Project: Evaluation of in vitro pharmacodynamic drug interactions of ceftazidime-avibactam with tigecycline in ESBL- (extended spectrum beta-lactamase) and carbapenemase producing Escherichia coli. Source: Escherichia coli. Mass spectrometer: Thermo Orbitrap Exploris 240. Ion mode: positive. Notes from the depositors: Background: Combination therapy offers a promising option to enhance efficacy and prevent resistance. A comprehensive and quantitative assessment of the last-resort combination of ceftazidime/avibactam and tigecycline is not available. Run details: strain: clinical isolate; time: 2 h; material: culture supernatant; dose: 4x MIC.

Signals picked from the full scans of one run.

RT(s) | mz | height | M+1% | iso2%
705 | 299.1000 | 5.5e6 | 11 | -
705 | 295.0955 | 4.6e6 | 10 | 6
705 | 376.1712 | 1.1e6 | 19 | -
705 | 331.2337 | 9.9e5 | 22 | -
705 | 346.2211 | 7.1e5 | - | -
705 | 187.0712 | 5.9e5 | - | -
705 | 294.7073 | 5.3e5 | 27 | -
706 | 184.0731 | 2.2e6 | 6 | -
706 | 553.2905 | 1.6e6 | 52 | -
706 | 373.1715 | 9.3e5 | 17 | -
706 | 192.0865 | 6.8e5 | - | -
706 | 226.0821 | 6.4e5 | - | -
707 | 116.0341 | 5.7e6 | 6 | -
707 | 74.0235 | 4.3e6 | - | -
707 | 416.1593 | 2.4e6 | 18 | -
707 | 70.0286 | 1.3e6 | - | -
707 | 319.9935 | 1.1e6 | - | -
707 | 453.0309 | 9.4e5 | 17 | -
707 | 138.0580 | 8.1e5 | - | -
708 | 471.2920 | 1.0e6 | 21 | -
709 | 306.1592 | 5.5e6 | 13 | 5
710 | 156.0707 | 7.2e5 | - | -
710 | 156.0835 | 5.2e5 | - | -
711 | 157.0736 | 2.0e6 | - | -
711 | 156.0799 | 1.7e6 | - | -
711 | 156.0807 | 1.5e6 | - | -
711 | 158.0808 | 8.9e5 | - | -
711 | 460.2509 | 6.6e5 | - | -
713 | 156.0732 | 1.1e6 | - | -
713 | 526.2978 | 6.7e5 | 30 | -
714 | 411.7184 | 1.8e6 | 25 | -
715 | 294.1670 | 4.6e6 | 12 | -
715 | 163.0711 | 1.7e6 | - | -
715 | 821.4247 | 7.2e5 | 40 | -
715 | 448.1821 | 6.9e5 | - | -
715 | 187.0711 | 6.0e5 | - | -
715 | 217.0817 | 5.5e5 | - | -
716 | 205.0817 | 4.0e6 | 7 | -
716 | 157.0736 | 2.2e6 | 11 | -
716 | 275.1843 | 2.1e6 | - | -
716 | 361.2441 | 1.1e6 | - | -
716 | 407.2286 | 5.4e5 | - | -
716 | 95.0602 | 5.4e5 | - | -
717 | 254.1267 | 9.1e5 | - | -
717 | 70.0638 | 9.0e5 | - | -
717 | 115.0879 | 5.9e5 | - | -
717 | 178.0585 | 5.4e5 | - | -
718 | 235.1188 | 4.5e6 | 13 | -
718 | 175.1439 | 2.7e6 | 11 | -
719 | 411.2165 | 3.9e6 | - | -
719 | 157.0736 | 2.2e6 | - | -
719 | 375.2345 | 8.2e5 | 20 | 17
720 | 331.2335 | 1.1e6 | 18 | -
720 | 414.2707 | 1.0e6 | 22 | -
720 | 498.3029 | 6.6e5 | 30 | -
720 | 469.2764 | 1.1e6 | 25 | -
720 | 246.1677 | 5.2e5 | - | -
720 | 450.2454 | 5.2e5 | - | -
721 | 118.0861 | 3.9e6 | - | -
721 | 84.0803 | 5.7e5 | - | -
722 | 362.1554 | 4.8e6 | 15 | -
722 | 491.3545 | 4.6e6 | 26 | -
722 | 247.1784 | 4.0e6 | 6 | 7
722 | 129.1020 | 2.0e6 | - | -
722 | 84.0806 | 1.1e6 | - | -
722 | 84.0791 | 9.2e5 | - | -
722 | 228.1704 | 7.9e5 | - | -
722 | 61.5456 | 7.1e5 | - | -
723 | 150.0581 | 3.3e6 | - | -
723 | 643.3397 | 1.8e6 | 29 | -
724 | 246.1875 | 2.5e6 | - | -
724 | 423.2234 | 9.5e5 | 23 | -
724 | 147.1127 | 5.7e5 | - | -
725 | 299.0998 | 5.3e6 | 9 | -
725 | 90.0548 | 2.8e6 | - | -
726 | 479.2242 | 8.8e5 | - | -
726 | 574.3185 | 5.1e5 | 45 | -
727 | 341.2179 | 1.6e6 | 18 | -
727 | 259.0921 | 1.5e6 | 13 | -
727 | 187.0711 | 5.9e5 | - | -
728 | 226.0820 | 4.6e6 | 9 | -
728 | 446.2604 | 1.2e6 | 22 | -
728 | 182.0922 | 1.0e6 | - | -
728 | 180.0766 | 5.4e5 | - | -
729 | 86.0962 | 5.6e6 | - | -
729 | 118.0861 | 4.2e6 | - | -
730 | 303.2023 | 5.3e6 | 13 | -
730 | 136.5893 | 9.2e5 | - | -
730 | 407.6971 | 5.4e5 | 38 | -
730 | 314.1819 | 5.4e5 | - | -
731 | 586.3183 | 6.4e5 | 26 | -
731 | 425.2615 | 5.5e5 | 20 | -
732 | 90.0548 | 2.6e6 | - | -
732 | 558.2511 | 8.5e5 | 20 | -
732 | 424.1823 | 5.7e5 | 20 | -
732 | 528.2881 | 5.3e5 | 18 | -
733 | 449.1874 | 7.3e5 | - | -
734 | 317.2179 | 3.7e6 | 17 | -
734 | 328.1851 | 1.1e6 | 25 | -
734 | 333.1917 | 5.1e5 | - | -
